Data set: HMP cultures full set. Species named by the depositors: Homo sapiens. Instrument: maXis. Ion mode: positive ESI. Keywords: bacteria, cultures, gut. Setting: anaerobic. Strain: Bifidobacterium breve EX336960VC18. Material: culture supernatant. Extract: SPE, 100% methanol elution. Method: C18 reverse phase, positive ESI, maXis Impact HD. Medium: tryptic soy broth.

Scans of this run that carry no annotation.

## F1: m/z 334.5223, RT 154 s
[86.0539, 52];[87.0577, 3];[110.0180, 12];[115.0301, 3];[116.0143, 11];[120.0215, 8];[122.0028, 3];[125.0109, 9];[132.0368, 5];[141.0334, 4];
[143.0494, 13];[156.0256, 14];[165.9798, 5];[166.0071, 4];[166.9998, 21];[183.0240, 5];[183.0621, 5];[184.0191, 23];[194.9835, 11];[201.0253, 100];
[202.0284, 12];[211.9996, 56];[213.0043, 8];[215.0320, 3];[229.0050, 11];[229.0431, 56];[230.0435, 6];[237.0207, 7];[239.0223, 4];[245.0129, 4];
[251.0290, 3];[264.0024, 4];[267.0089, 4];[291.9910, 3];[308.9995, 10];[326.0128, 5]

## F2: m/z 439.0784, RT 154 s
[86.0543, 32];[98.0120, 7];[116.0142, 15];[125.9935, 7];[183.0604, 55];[184.0640, 7];[211.0417, 100];[212.0450, 13];[213.0548, 2];[215.0342, 3];
[229.0436, 46];[230.0467, 7];[296.0885, 3];[324.0707, 38];[325.0720, 7];[326.0492, 78];[327.0518, 12];[328.0616, 2];[439.0786, 69]

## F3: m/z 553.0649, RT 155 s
[86.0539, 4];[141.0337, 3];[155.0427, 4];[183.0232, 3];[200.0420, 12];[228.0236, 7];[229.0435, 27];[230.0457, 3];[325.0280, 5];[326.0488, 100];
[327.0512, 18]

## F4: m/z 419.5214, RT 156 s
[86.0541, 6];[116.0127, 3];[120.0205, 8];[127.0247, 12];[132.9951, 7];[155.0060, 27];[156.0076, 3];[183.0593, 13];[212.9835, 13];[217.0281, 23];
[218.0303, 4];[230.0010, 100];[231.0037, 11];[240.0539, 4];[245.0079, 13];[246.0112, 3];[252.0116, 10];[337.0597, 34];[338.0613, 6];[365.0393, 25];
[366.0436, 5];[399.0084, 14]

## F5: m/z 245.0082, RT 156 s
[91.0079, 1];[98.0115, 15];[103.0030, 2];[120.0214, 70];[121.0237, 6];[130.9848, 2];[152.9906, 5];[153.9973, 44];[155.0011, 4];[172.0273, 8];
[173.0311, 1];[217.0265, 9];[218.0296, 2];[245.0076, 100]

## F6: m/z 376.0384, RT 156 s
[86.0537, 6];[110.0169, 2];[120.0215, 30];[121.0246, 2];[132.0371, 3];[185.0735, 2];[217.0271, 19];[229.0419, 100];[230.0455, 10];[245.0084, 18];
[263.0097, 3];[376.0375, 34]

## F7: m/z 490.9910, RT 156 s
[86.0535, 4];[98.0115, 4];[103.0031, 2];[104.0012, 42];[105.0034, 2];[116.0136, 37];[120.0213, 96];[121.0232, 10];[125.0097, 3];[136.0084, 9];
[153.9971, 9];[173.0261, 3];[181.0080, 13];[201.0067, 25];[202.0085, 2];[217.0265, 32];[218.0290, 6];[228.9875, 45];[229.0420, 25];[229.9904, 5];
[230.0441, 3];[235.0287, 3];[245.0077, 94];[246.0116, 16];[254.0051, 3];[263.0099, 53];[264.0117, 9];[328.0025, 5];[357.9828, 6];[360.0150, 37];
[361.0174, 8];[375.9842, 95];[376.9849, 19];[377.9841, 4];[393.9845, 2];[490.9907, 100]

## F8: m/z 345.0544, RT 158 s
[83.0197, 3];[86.0543, 22];[95.0148, 2];[110.0177, 100];[111.0202, 5];[116.0143, 28];[137.9994, 5];[165.9800, 6];[178.0478, 28];[179.0517, 3];
[183.0601, 7];[206.0303, 5];[211.0418, 5];[217.0447, 6];[223.0477, 52];[224.0499, 5];[229.0442, 67];[230.0467, 7];[234.0103, 4];[251.0292, 86];
[252.0318, 10];[319.0589, 3];[330.0322, 3]

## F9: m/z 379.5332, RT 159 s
[84.0051, 23];[86.0575, 8];[102.0078, 51];[118.0317, 100];[119.0337, 5];[120.0247, 34];[141.0372, 13];[143.0524, 51];[169.0201, 13];[169.0544, 12];
[171.0345, 47];[172.0364, 6];[183.0289, 20];[193.0466, 5];[194.0319, 10];[199.0152, 24];[217.0338, 87];[218.0352, 6];[226.9980, 51];[228.0007, 8];
[229.0120, 30];[229.0500, 9];[244.0154, 8];[245.0154, 78];[246.0177, 12];[247.0172, 8];[253.0406, 5];[268.0424, 53];[269.0465, 8];[273.0340, 5];
[316.0165, 8];[326.0223, 24];[342.0211, 7];[344.0228, 70];[345.0269, 8];[374.0001, 8]

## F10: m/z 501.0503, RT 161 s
[86.0598, 5];[116.0229, 4];[120.0304, 8];[127.0347, 3];[133.0053, 6];[136.0189, 13];[155.0164, 12];[183.0728, 5];[204.0523, 3];[212.9987, 12];
[215.0495, 3];[217.0435, 7];[229.0602, 6];[230.0180, 100];[231.0201, 12];[233.0318, 6];[240.0706, 3];[245.0262, 5];[252.0289, 4];[261.0152, 6];
[337.0826, 10];[338.0843, 2];[365.0660, 10];[366.0692, 3];[408.0227, 3];[476.0592, 2];[484.0943, 2]

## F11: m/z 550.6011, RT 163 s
[86.0656, 3];[116.0306, 5];[120.0385, 5];[127.0418, 5];[133.0155, 5];[136.0279, 26];[137.0314, 3];[155.0272, 18];[183.0857, 10];[211.0703, 2];
[213.0132, 9];[217.0574, 14];[229.0744, 3];[230.0337, 100];[231.0362, 11];[235.0627, 15];[236.0666, 2];[240.0873, 3];[245.0440, 9];[252.0470, 4];
[263.0474, 9];[326.0907, 3];[337.1061, 12];[338.1071, 3];[360.0676, 4];[365.0916, 17];[366.0932, 4];[399.0644, 4]

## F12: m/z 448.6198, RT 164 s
[84.0168, 23];[86.0682, 22];[98.0277, 7];[101.0379, 23];[116.0325, 100];[117.0350, 4];[120.0415, 37];[121.0438, 4];[126.0139, 13];[129.0233, 2];
[167.0636, 6];[171.0935, 57];[172.0956, 7];[195.0501, 13];[199.0792, 28];[200.0804, 2];[211.0763, 2];[214.0712, 5];[215.0702, 2];[217.0628, 23];
[218.0651, 4];[226.0455, 10];[227.0292, 23];[229.0811, 3];[233.0881, 3];[242.0713, 3];[244.0544, 3];[245.0497, 12];[246.0500, 2];[292.0719, 3];
[342.0693, 22];[343.0727, 7];[358.0960, 2];[425.0788, 2];[427.1299, 8];[428.1348, 3]

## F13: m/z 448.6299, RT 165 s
[84.0187, 29];[86.0699, 27];[98.0309, 11];[101.0401, 22];[110.0375, 5];[116.0352, 100];[117.0377, 9];[120.0444, 55];[121.0474, 5];[126.0170, 13];
[167.0677, 8];[171.0974, 62];[172.1002, 6];[183.0921, 3];[195.0547, 13];[196.0565, 3];[199.0843, 24];[200.0847, 3];[214.0784, 3];[217.0676, 27];
[218.0710, 6];[226.0506, 11];[227.0350, 26];[229.0852, 6];[233.0966, 3];[242.0744, 3];[244.0546, 4];[245.0544, 17];[246.0565, 4];[278.0819, 4];
[292.0758, 8];[314.0923, 4];[342.0772, 26];[343.0791, 6];[358.1064, 4];[427.1430, 12]

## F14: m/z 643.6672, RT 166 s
[84.0198, 9];[86.0721, 16];[101.0429, 9];[116.0381, 10];[120.0464, 21];[178.0831, 19];[180.0259, 6];[180.0524, 9];[183.0609, 6];[183.0975, 9];
[195.0579, 8];[198.0586, 8];[199.0519, 17];[208.0137, 7];[216.0627, 23];[217.0725, 13];[227.0386, 23];[229.0546, 10];[229.0902, 10];[234.0687, 6];
[244.0603, 14];[245.0554, 13];[249.0928, 7];[279.0934, 8];[297.0992, 6];[307.0783, 6];[319.1231, 10];[326.0842, 6];[326.1140, 9];[342.0834, 20];
[343.0925, 7];[344.0858, 100];[345.0885, 20];[455.1362, 11];[583.1598, 39];[584.1619, 15]

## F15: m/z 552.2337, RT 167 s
[86.0737, 16];[98.0343, 3];[116.0400, 3];[126.0226, 3];[183.1024, 29];[184.1017, 3];[211.0902, 40];[212.0934, 3];[215.0858, 3];[229.0956, 100];
[230.0567, 2];[230.0987, 11];[245.0561, 3];[324.1441, 29];[325.1484, 7];[326.1217, 3];[342.1516, 12];[343.1517, 2];[421.1742, 4];[439.1772, 9];
[440.1777, 2];[552.2331, 89]

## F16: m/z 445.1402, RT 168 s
[86.0755, 6];[91.0309, 4];[116.0427, 2];[119.0204, 7];[120.0522, 9];[127.0560, 15];[136.0434, 100];[137.0452, 8];[155.0447, 17];[183.1061, 3];
[217.0828, 29];[218.0856, 3];[229.1008, 55];[230.1049, 7];[235.0891, 55];[236.0916, 7];[245.0710, 18];[246.0752, 3];[252.0782, 2];[263.0796, 17];
[264.0787, 3];[286.1086, 14];[287.1097, 2];[302.0805, 3];[337.1414, 4];[342.1019, 2];[360.1021, 3];[371.1235, 2];[383.1387, 59];[384.1418, 12];
[399.1080, 29];[400.1108, 7];[408.0975, 2]

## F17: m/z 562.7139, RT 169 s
[84.0280, 17];[86.0802, 26];[98.0421, 12];[116.0472, 12];[118.0619, 41];[120.0574, 58];[126.0290, 13];[167.0864, 17];[171.1162, 74];[181.0660, 12];
[183.1154, 15];[195.0767, 30];[199.0706, 43];[199.1057, 34];[209.0520, 10];[211.1051, 11];[217.0927, 51];[227.0610, 45];[229.0739, 13];[229.1108, 31];
[230.0703, 16];[244.0856, 13];[245.0801, 50];[246.0823, 12];[292.1075, 23];[326.1105, 16];[341.1316, 10];[342.1157, 45];[344.1172, 100];[345.1183, 22];
[358.1449, 14];[391.1428, 18];[405.1385, 14];[427.1881, 17];[455.1794, 44];[472.1513, 10]

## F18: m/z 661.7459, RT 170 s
[84.0284, 6];[86.0797, 14];[101.0516, 8];[120.0581, 7];[126.0301, 3];[155.0529, 4];[169.1022, 8];[171.0821, 6];[181.0646, 3];[197.0906, 8];
[199.0703, 12];[217.0921, 8];[229.1111, 10];[230.0722, 4];[242.1070, 3];[244.0827, 6];[245.0673, 100];[246.0706, 9];[280.1134, 4];[296.1397, 4];
[298.1193, 15];[308.1020, 4];[326.1459, 3];[342.1176, 7];[343.1194, 2];[346.1479, 3];[355.0940, 3];[383.1561, 5];[397.1685, 10];[427.1898, 3];
[455.1801, 3];[475.6992, 5];[496.2188, 15];[497.2206, 4];[583.2122, 15];[584.2173, 5]

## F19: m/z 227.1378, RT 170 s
[81.0534, 1];[86.0110, 1];[86.0810, 42];[87.0819, 5];[98.0798, 1];[99.0855, 1];[108.0628, 1];[114.0724, 6];[115.0728, 1];[123.0074, 1];
[126.0669, 2];[127.0350, 1];[139.0936, 1];[143.0891, 1];[154.1321, 12];[155.1401, 3];[156.0440, 1];[171.0758, 1];[180.1084, 1];[181.0771, 2];
[182.1223, 21];[183.1264, 5];[199.1490, 14];[200.1504, 1];[227.1386, 100]

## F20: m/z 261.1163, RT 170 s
[86.0823, 19];[87.0845, 3];[103.0358, 4];[105.0512, 2];[113.0148, 6];[114.0730, 6];[120.0603, 100];[121.0618, 7];[132.0583, 3];[170.0766, 3];
[188.1125, 17];[189.1148, 2];[216.1022, 11];[217.0952, 2];[233.1272, 18];[234.1320, 3];[261.1170, 79]

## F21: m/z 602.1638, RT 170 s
[86.0823, 13];[104.0350, 4];[116.0507, 50];[120.0598, 23];[136.0527, 7];[155.0557, 5];[160.0249, 5];[167.0540, 42];[183.1189, 7];[195.0810, 4];
[197.0962, 4];[215.0477, 7];[217.0968, 89];[218.1002, 14];[226.0876, 4];[229.1174, 17];[230.0755, 7];[230.1168, 4];[243.0442, 7];[244.0873, 5];
[245.0861, 45];[246.0908, 14];[257.0550, 5];[263.0947, 14];[312.0840, 4];[326.1533, 8];[340.0765, 70];[341.0782, 11];[342.0753, 6];[360.1327, 100];
[361.1334, 19];[459.1305, 44];[460.1349, 10];[487.1208, 26];[488.1267, 8];[602.1635, 13]

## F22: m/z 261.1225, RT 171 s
[86.0838, 28];[103.0384, 4];[105.0558, 3];[113.0179, 4];[114.0290, 2];[114.0746, 4];[120.0632, 97];[121.0668, 7];[132.0605, 3];[170.0819, 2];
[188.1170, 16];[216.1057, 11];[233.1305, 24];[234.1329, 3];[261.1220, 100]

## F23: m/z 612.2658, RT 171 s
[84.0316, 10];[86.0837, 25];[101.0562, 12];[118.0690, 14];[120.0630, 31];[169.1088, 32];[171.1239, 41];[174.0413, 100];[175.0437, 11];[195.0852, 15];
[197.0999, 28];[199.0793, 17];[199.1155, 62];[200.1173, 9];[215.1082, 12];[217.1024, 25];[227.0711, 29];[229.0875, 9];[229.1212, 18];[230.0834, 9];
[245.0795, 99];[246.0816, 12];[259.1199, 30];[287.1097, 73];[288.1123, 12];[296.1535, 18];[298.1699, 23];[342.1312, 28];[344.1323, 77];[345.1350, 15];
[395.2076, 14];[427.2074, 8];[455.1996, 17];[464.2188, 9];[583.2385, 41];[584.2424, 17]

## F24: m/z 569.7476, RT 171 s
[84.0316, 13];[86.0838, 45];[116.0528, 16];[120.0632, 33];[132.0821, 30];[136.0565, 9];[167.0928, 13];[169.1095, 9];[171.1243, 16];[183.1226, 14];
[184.0456, 21];[185.1395, 16];[195.0841, 29];[197.0998, 13];[199.0825, 16];[199.1129, 9];[211.1119, 11];[213.1295, 30];[215.1069, 18];[217.1019, 33];
[227.0704, 14];[229.1220, 50];[230.0788, 11];[230.1246, 10];[244.0923, 8];[245.0790, 100];[246.0811, 13];[263.0995, 9];[266.1106, 11];[292.1276, 9];
[342.1325, 22];[358.1493, 21];[360.1391, 16];[455.1984, 17];[457.2052, 8];[552.2535, 8]

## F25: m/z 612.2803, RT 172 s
[86.0854, 21];[101.0588, 11];[116.0555, 9];[118.0724, 12];[120.0656, 27];[126.0395, 9];[167.0974, 7];[169.1125, 14];[171.1280, 42];[174.0454, 100];
[175.0490, 9];[195.0880, 11];[197.1046, 12];[199.0850, 16];[199.1199, 49];[200.1247, 8];[217.1089, 24];[227.0740, 27];[229.0899, 8];[229.1259, 19];
[230.0875, 9];[245.0852, 49];[259.1233, 29];[287.1146, 74];[288.1194, 19];[296.1617, 13];[298.1763, 17];[326.1362, 7];[342.1406, 22];[344.1392, 59];
[345.1421, 13];[427.2180, 8];[455.2106, 15];[464.2269, 8];[583.2485, 32];[584.2509, 11]

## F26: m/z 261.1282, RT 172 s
[86.0853, 28];[97.0571, 2];[103.0426, 9];[105.0559, 6];[107.0372, 4];[113.0165, 6];[114.0271, 2];[114.0771, 3];[117.0527, 2];[120.0654, 100];
[121.0670, 7];[130.0531, 2];[131.0484, 2];[136.0613, 2];[137.0546, 2];[144.0599, 4];[154.0568, 2];[156.0965, 2];[158.0819, 2];[159.1188, 3];
[170.0836, 3];[183.0911, 2];[188.1199, 17];[189.1122, 4];[216.1135, 9];[217.1173, 3];[220.0799, 4];[233.1378, 29];[234.1485, 5];[261.1279, 96]

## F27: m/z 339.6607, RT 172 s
[86.0856, 23];[116.0560, 71];[117.0605, 5];[120.0412, 3];[120.0652, 3];[121.0498, 3];[156.0643, 5];[167.0545, 2];[168.0580, 3];[183.0683, 5];
[185.0842, 22];[186.0871, 3];[195.0671, 17];[196.0655, 3];[197.0809, 3];[212.0921, 100];[213.0952, 13];[223.0594, 8];[240.0800, 4];[280.1475, 3];
[325.1632, 20];[326.1617, 4]

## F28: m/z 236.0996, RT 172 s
[81.0629, 3];[93.0550, 2];[103.0423, 3];[120.0659, 100];[121.0678, 14];[130.0931, 3];[134.1099, 3];[136.0324, 2];[137.0955, 5];[166.0669, 34];
[167.0684, 9];[176.0479, 2];[180.1091, 5];[190.1023, 6];[191.1388, 4];[192.0590, 2];[218.0582, 3]

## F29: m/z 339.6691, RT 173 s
[86.0880, 14];[115.0423, 2];[116.0588, 65];[117.0615, 6];[120.0447, 4];[141.0872, 3];[142.0529, 2];[143.0623, 4];[153.0453, 2];[156.0632, 3];
[158.0797, 3];[164.0918, 2];[166.0542, 2];[167.0566, 3];[168.0646, 8];[169.0727, 2];[183.0769, 11];[183.1318, 3];[184.0790, 3];[185.0906, 18];
[186.0941, 4];[193.0600, 3];[195.0409, 2];[195.0750, 13];[196.0772, 2];[197.0940, 3];[212.0966, 100];[213.0981, 12];[223.0634, 7];[229.1317, 5];
[240.0913, 5];[257.1130, 3];[280.1562, 4];[308.1469, 5];[325.1705, 18];[326.1798, 5]

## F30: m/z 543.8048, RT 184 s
[86.0940, 11];[116.0708, 100];[117.0746, 7];[120.0552, 20];[120.0805, 3];[121.0406, 4];[126.0605, 4];[130.0640, 3];[148.0492, 3];[158.0600, 3];
[179.0758, 3];[183.1478, 6];[190.0990, 3];[207.1144, 6];[217.1152, 3];[218.0952, 4];[227.1163, 5];[229.1556, 39];[230.1147, 5];[230.1568, 7];
[233.1391, 43];[234.1414, 5];[245.1045, 4];[255.1065, 3];[261.1335, 6];[283.1123, 3];[326.2098, 4];[358.1908, 3];[364.1744, 3];[365.1622, 6];
[375.1433, 3];[381.2061, 3];[420.1694, 3];[429.7303, 3];[473.2769, 4];[533.2498, 5]

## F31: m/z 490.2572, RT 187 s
[84.0402, 2];[86.0981, 3];[95.0936, 2];[99.0398, 3];[107.0480, 3];[116.0700, 3];[120.0808, 6];[126.0543, 3];[188.1383, 3];[189.1244, 3];
[194.1193, 4];[207.1171, 3];[211.1494, 4];[215.1131, 2];[215.1423, 8];[223.1490, 3];[229.1558, 100];[230.1584, 13];[234.1129, 6];[237.0910, 3];
[264.1404, 2];[265.1261, 2];[315.1764, 2];[356.2404, 2];[359.1587, 12];[360.1773, 2];[363.1982, 2];[479.7224, 2]

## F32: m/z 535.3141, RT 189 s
[124.0751, 4];[126.0533, 3];[138.0540, 2];[140.0695, 6];[152.1083, 5];[180.1024, 55];[181.1050, 7];[182.1175, 17];[183.1230, 4];[194.1189, 19];
[195.1223, 4];[196.1692, 10];[209.1311, 3];[215.1406, 4];[224.1650, 3];[237.1977, 12];[265.1920, 42];[266.1933, 5];[281.1165, 2];[293.1865, 100];
[294.1905, 11];[321.1823, 23];[322.1858, 10];[418.2363, 6];[419.2422, 3];[535.3162, 13]

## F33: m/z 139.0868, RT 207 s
[84.0138, 13];[99.9459, 7];[113.1172, 12];[121.0261, 11];[121.0729, 28];[139.0883, 100]

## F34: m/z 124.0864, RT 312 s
[84.9593, 13];[105.0701, 7];[106.0704, 4];[115.9421, 7];[124.0850, 100]

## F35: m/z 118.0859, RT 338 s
[76.9202, 9];[118.0837, 100]

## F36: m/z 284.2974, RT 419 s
[91.0546, 34];[115.9618, 34];[123.1224, 54];[139.0365, 46];[141.9821, 25];[203.8658, 55];[209.1065, 45];[210.8891, 34];[215.8963, 39];[217.0934, 36];
[230.8794, 100];[234.8985, 34];[249.1536, 39];[261.8932, 43]

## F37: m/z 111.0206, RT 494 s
[78.9981, 37];[83.9964, 10];[88.0047, 100];[89.0030, 5];[97.0091, 67];[97.9311, 4];[97.9962, 4];[99.0036, 7];[100.0115, 11];[101.0091, 6];
[101.9393, 3];[103.9451, 4];[106.0139, 10];[107.0128, 5];[109.0177, 6]

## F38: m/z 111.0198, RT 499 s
[78.9986, 62];[83.0570, 13];[83.9971, 25];[88.0037, 100];[89.0023, 33];[93.0021, 36];[97.0104, 58];[98.0034, 13];[98.9994, 3];[100.0135, 10];
[100.9942, 7];[106.0146, 16]

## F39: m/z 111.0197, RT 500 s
[79.0002, 60];[80.9941, 10];[83.9969, 34];[88.0039, 100];[89.0029, 35];[93.0003, 15];[93.9842, 12];[94.0963, 10];[97.0080, 84];[97.0412, 7];
[97.9593, 7];[98.0074, 27];[100.0094, 16];[101.0112, 10];[111.0193, 9]

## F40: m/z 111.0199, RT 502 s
[74.9371, 5];[78.9974, 27];[88.0043, 100];[88.0982, 9];[89.0027, 16];[91.9882, 8];[92.9982, 6];[96.9936, 8];[97.0088, 34];[98.0016, 17];
[98.1271, 5];[98.9739, 3];[100.0126, 8];[101.0092, 16];[106.0150, 7];[111.0206, 8]
